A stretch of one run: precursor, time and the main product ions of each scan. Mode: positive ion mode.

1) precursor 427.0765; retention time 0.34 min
98.976 15
110.976 13
116.987 9
128.988 6
140.984 6
143.002 14
144.981 12
146.998 5
152.989 5
158.997 29
161.014 6
162.994 4
170.997 37
174.991 6
177.007 14
182.997 32
189.008 28
201.008 58
202.012 5
207.020 5
213.005 6
219.018 45
231.017 6
237.029 19
243.017 32
244.022 5
247.013 4
261.029 100
262.032 11
265.024 14
273.030 7
279.038 56
283.036 3
291.040 12
321.050 12
427.074 3

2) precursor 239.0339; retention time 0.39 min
68.965 6
81.035 7
85.030 16
97.027 16
98.976 100
99.981 6
109.027 11
110.015 10
110.976 64
116.986 29
119.019 15
128.022 18
128.986 54
132.959 7
134.997 16
139.011 7
140.985 14
145.043 7
146.997 34
149.017 6
152.986 17
154.999 10
158.997 35
161.015 8
167.027 6
168.925 7
170.996 28
177.008 11
182.998 8
184.973 6
189.008 22
194.963 6
200.929 7
201.006 13
207.016 8
219.017 15

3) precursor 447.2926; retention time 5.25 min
368.881 5
428.859 5
445.279 61
447.292 100

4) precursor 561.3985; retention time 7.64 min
419.837 4
561.398 100

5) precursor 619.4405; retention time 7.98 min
206.971 4
269.938 5
274.934 3
289.947 4
291.940 4
311.946 3
329.949 3
331.951 7
349.968 3
351.954 5
353.948 4
371.967 3
393.974 11
413.981 8
414.962 3
415.977 10
416.952 3
455.989 11
457.980 3
476.000 13
477.992 30
540.005 62
541.014 7
558.019 22
619.440 100

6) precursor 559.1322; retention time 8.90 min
223.063 7
224.066 4
225.060 5
227.043 3
240.918 4
283.050 3
285.011 4
286.011 5
287.006 6
300.884 2
301.058 3
355.066 3
356.073 3
357.068 13
358.068 5
382.830 4
559.131 100

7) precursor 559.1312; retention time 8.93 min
223.064 8
225.060 11
240.921 5
281.048 4
287.006 6
355.069 5
356.073 7
357.068 13
382.838 5
559.133 100

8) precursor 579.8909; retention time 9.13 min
87.045 100
117.094 33
559.374 36

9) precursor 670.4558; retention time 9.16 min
175.134 4
670.457 100

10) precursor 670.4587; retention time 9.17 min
117.092 4
670.458 100

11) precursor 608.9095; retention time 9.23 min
87.030 24
87.045 94
203.133 18
285.015 18
355.071 100
356.073 17
372.106 19
561.389 24
588.384 28
588.891 33
607.381 29

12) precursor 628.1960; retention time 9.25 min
73.048 9
91.060 3
149.046 7
167.055 6
207.032 5
223.064 57
224.064 12
225.044 22
226.044 3
266.999 9
268.001 4
281.051 16
282.052 6
285.010 36
286.011 7
287.007 6
297.083 9
298.085 3
299.062 46
300.063 12
301.061 7
341.017 8
355.071 100
356.071 34
357.068 19
358.068 4
359.029 23
360.030 6
361.025 5
371.102 25
372.102 9
373.092 6
429.090 9
430.092 4
431.087 3
445.120 3

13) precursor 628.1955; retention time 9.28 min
73.049 9
91.058 3
149.046 6
167.056 7
207.033 5
223.064 58
224.066 11
225.045 23
227.044 3
267.000 12
267.999 3
281.051 12
282.053 5
285.010 40
286.010 7
287.008 6
297.080 8
298.089 3
299.062 45
300.063 13
301.059 5
303.020 3
341.016 8
355.070 100
356.071 34
357.068 21
358.063 4
359.030 22
360.027 6
361.025 5
371.100 23
372.105 9
373.093 5
429.090 9
430.091 5
445.117 4

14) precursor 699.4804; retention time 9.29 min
87.045 3
117.092 5
365.109 3
699.481 100

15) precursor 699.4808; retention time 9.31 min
117.092 5
175.136 8
186.124 4
699.479 100

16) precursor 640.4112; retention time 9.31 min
87.045 10
617.412 8
617.909 7
618.415 2
640.410 100

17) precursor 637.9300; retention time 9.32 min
87.046 100
203.127 26
261.167 25
309.283 15
617.407 54
617.906 27
635.145 62
635.411 15
636.150 27
636.427 15

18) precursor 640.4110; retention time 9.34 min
87.045 17
88.049 2
341.201 2
533.328 2
588.387 3
617.405 5
617.904 3
637.403 2
640.411 100

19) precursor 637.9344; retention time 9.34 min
87.045 100
309.283 15
617.411 20
617.911 25
635.146 26
636.148 11

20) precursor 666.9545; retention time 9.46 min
87.044 100
117.090 34
203.128 45
284.812 34
341.192 31
365.106 40
646.433 76
646.929 46

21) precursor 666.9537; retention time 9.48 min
87.045 100
365.106 35
475.278 34
646.423 59
646.920 52
647.434 45

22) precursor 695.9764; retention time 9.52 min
87.045 100
190.900 21
203.125 32
365.106 17
675.442 39
675.955 45

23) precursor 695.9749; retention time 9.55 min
87.045 100
190.900 22
203.126 23
365.107 29
675.447 61
675.952 34
676.459 21

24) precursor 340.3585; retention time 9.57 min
88.076 12
340.359 100

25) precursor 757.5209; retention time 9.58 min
117.092 5
175.132 5
284.817 5
365.109 4
757.520 100

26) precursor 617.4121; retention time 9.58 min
90.977 6
331.950 6
393.973 10
455.986 7
475.992 8
477.995 11
540.007 35
558.023 11
615.581 81
617.407 100

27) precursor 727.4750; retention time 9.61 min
87.045 7
99.078 2
203.128 3
704.476 2
704.979 2
724.812 3
725.151 6
725.484 4
725.819 2
727.474 100

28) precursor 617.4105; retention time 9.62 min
393.974 11
415.975 10
455.983 15
475.993 12
477.991 12
540.010 22
558.020 14
615.579 100
617.408 81

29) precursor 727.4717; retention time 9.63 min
81.035 2
87.044 11
145.086 2
203.129 4
261.161 1
365.111 2
591.366 1
704.468 4
704.974 2
705.470 1
724.815 4
725.149 8
725.498 4
725.816 2
727.474 100

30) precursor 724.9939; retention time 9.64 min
87.046 100
145.089 15
203.132 19
261.174 17
319.214 16
341.195 16
365.102 16
417.245 27
704.473 35
704.984 24

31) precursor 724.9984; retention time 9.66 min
87.044 100
200.121 31
203.132 49
591.380 18
704.479 26
704.977 40

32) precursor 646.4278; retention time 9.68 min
157.120 7
365.110 5
484.731 5
646.430 100

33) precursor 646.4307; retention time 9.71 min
157.122 6
365.108 6
623.427 7
623.928 7
625.412 4
646.428 100

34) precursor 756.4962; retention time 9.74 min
87.045 8
203.128 5
226.951 2
261.174 2
341.190 1
365.105 2
417.239 1
733.498 4
754.016 2
756.495 100

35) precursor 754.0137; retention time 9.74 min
87.045 100
203.128 33
204.130 13
261.172 18
704.991 14
733.494 25
733.994 26

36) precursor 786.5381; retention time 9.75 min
365.108 5
783.531 7
786.539 100

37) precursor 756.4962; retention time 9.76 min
87.045 8
145.086 2
200.121 3
203.127 4
365.103 1
417.248 2
475.273 2
733.497 4
733.996 4
734.508 2
756.494 100

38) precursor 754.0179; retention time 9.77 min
87.045 100
145.088 19
200.124 29
203.125 43
733.490 47
733.990 22

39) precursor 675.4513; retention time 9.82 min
99.081 4
157.120 4
365.106 4
652.448 8
675.452 100

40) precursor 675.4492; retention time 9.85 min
157.125 5
652.445 7
675.450 100

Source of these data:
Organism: Mus musculus
Mass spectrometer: maXis
Preparation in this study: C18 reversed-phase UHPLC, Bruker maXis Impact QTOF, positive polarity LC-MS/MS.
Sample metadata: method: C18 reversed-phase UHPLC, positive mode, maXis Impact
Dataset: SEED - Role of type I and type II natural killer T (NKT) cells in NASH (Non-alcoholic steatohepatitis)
